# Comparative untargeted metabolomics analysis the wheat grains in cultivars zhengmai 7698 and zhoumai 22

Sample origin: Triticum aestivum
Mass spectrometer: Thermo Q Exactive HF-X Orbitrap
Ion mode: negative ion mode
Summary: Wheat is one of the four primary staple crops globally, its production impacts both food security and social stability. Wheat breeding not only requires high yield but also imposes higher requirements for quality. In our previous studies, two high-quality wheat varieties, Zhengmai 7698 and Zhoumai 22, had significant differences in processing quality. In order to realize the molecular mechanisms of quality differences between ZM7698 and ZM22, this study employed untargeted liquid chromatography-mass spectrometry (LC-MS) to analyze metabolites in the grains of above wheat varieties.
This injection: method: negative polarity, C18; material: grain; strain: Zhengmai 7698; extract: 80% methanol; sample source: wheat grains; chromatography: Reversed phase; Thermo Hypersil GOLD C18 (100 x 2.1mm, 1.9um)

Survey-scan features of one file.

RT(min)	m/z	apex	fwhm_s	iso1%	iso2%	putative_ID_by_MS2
9.86	1000.7379	1.2e7	10	67	25
9.86	313.2749	1.1e7	5	21	-
9.86	473.3275	1.0e7	4	34	-
9.86	509.2884	9.3e6	5	28	-
9.87	828.5746	1.8e7	9	39	-
9.87	766.5399	1.0e7	8	46	-
9.87	365.2463	1.0e7	6	23	33
9.88	110.9746	7.1e7	5	-	-
9.88	455.3167	1.4e7	5	33	-
9.92	285.2435	1.8e7	4	18	-
9.93	110.9746	7.8e7	5	1	6
9.93	165.0400	9.9e6	7	-	-
9.94	241.2171	5.0e7	4	17	1
9.94	384.9354	4.9e7	22	7	3
9.94	452.9229	4.5e7	22	8	4
9.94	520.9102	4.2e7	21	9	4
9.94	588.8979	3.6e7	19	11	5
9.94	656.8855	2.2e7	19	11	-
9.94	724.8731	1.4e7	21	16	-
9.94	792.8607	8.8e6	13	14	-
9.95	485.2827	2.5e8	5	32	6
9.99	687.1579	1.0e7	9	24	-
9.99	279.2473	8.3e6	5	-	-
9.99	110.9747	3.2e7	4	-	-
9.99	551.1828	2.4e7	8	28	6
9.99	619.1704	1.3e7	9	25	7
10.01	279.2329	1.2e9	5	20	2
10.01	347.2203	2.2e8	6	21	2
10.01	714.5088	9.4e7	25	44	11	PE 34:2, C39H74NO8P [M-H]-
10.01	325.2384	1.7e7	5	24	-
10.01	799.5586	1.6e7	9	49	19
10.01	785.4180	1.5e7	6	42	12
10.01	815.7619	8.8e6	6	52	18
10.02	581.4554	5.7e7	5	38	8
10.02	415.2079	5.5e7	6	21	3
10.02	483.1953	3.6e7	7	24	4
10.02	649.4430	3.3e7	5	40	11
10.02	581.5265	2.8e7	13	41	9
10.02	717.4305	2.3e7	5	42	10
10.02	951.6652	8.6e6	5	67	20
10.02	1019.6524	8.5e6	5	57	19
10.03	441.3011	2.4e7	5	32	-
10.09	597.3051	1.4e7	6	31	7
10.15	112.9844	5.7e7	13	-	-
10.21	509.2887	2.4e7	7	26	5
10.21	724.8734	1.1e7	16	-	-
10.24	621.4378	2.0e7	9	39	9
10.25	520.9104	3.3e7	17	-	-
10.25	588.8982	2.9e7	17	-	-
10.25	489.2779	1.7e7	6	33	7
10.25	283.1105	1.2e7	6	15	-
10.27	112.9845	5.8e7	8	-	-
10.28	656.8858	1.7e7	17	13	-
10.31	738.5089	6.7e7	14	45	-
10.31	712.4930	8.5e6	26	44	-
10.34	499.3642	1.2e7	6	29	7
10.34	859.5350	1.2e7	29	48	16	PI 36:3, C45H81O13P [M-H]-
10.34	299.2592	1.1e7	5	20	-
10.39	391.2082	3.1e7	6	21	3
10.39	459.1956	2.8e7	6	22	4
10.39	527.1826	2.1e7	8	-	-
10.39	669.4296	1.4e7	5	39	9
10.39	419.3532	1.1e7	4	26	-
10.39	737.4179	1.1e7	6	39	10
10.40	255.2329	2.4e8	5	18	1
10.40	323.2204	1.4e8	5	19	2
10.40	533.4553	3.3e7	4	36	7
10.40	601.4431	1.5e7	5	36	7
10.42	431.3894	6.2e7	8	32	5
10.42	115.9195	1.4e7	11	-	-
10.43	391.2256	3.6e7	6	21	3
10.43	595.1699	1.1e7	8	26	7
10.43	663.1575	8.3e6	9	-	-
10.44	112.9844	5.9e7	26	-	-
10.44	345.2798	8.6e6	5	26	-
10.48	833.5194	1.0e8	35	48	-
10.48	901.5067	1.1e7	15	46	-
10.49	355.3218	1.1e7	5	26	3
10.50	740.5233	2.6e7	19	47	16
10.51	473.2826	1.1e8	6	32	5
10.55	165.0400	1.5e7	6	4	8
10.55	149.0086	8.7e6	6	4	8
10.57	568.3621	9.6e6	6	31	7
10.61	281.2486	1.6e8	8	20	2
10.61	349.2360	6.6e7	6	21	3
10.61	835.5320	3.4e7	32	41	10
10.61	485.2110	1.8e7	5	24	4
10.61	417.2235	1.8e7	5	25	5
10.61	553.1986	1.7e7	6	25	5
10.61	621.1860	1.0e7	6	25	5
10.64	824.5457	1.6e7	15	53	-
10.69	415.3218	2.0e7	4	26	4
10.70	269.2486	9.9e6	4	20	-
10.71	403.3065	7.1e7	5	25	4
10.72	716.5686	1.0e7	9	45	11
10.83	831.5037	1.4e7	15	48	-
10.84	901.5066	9.3e6	9	50	-
10.90	112.9844	6.2e7	11	-	-
10.91	452.9229	4.8e7	55	9	-
10.91	130.9431	1.4e7	16	-	-
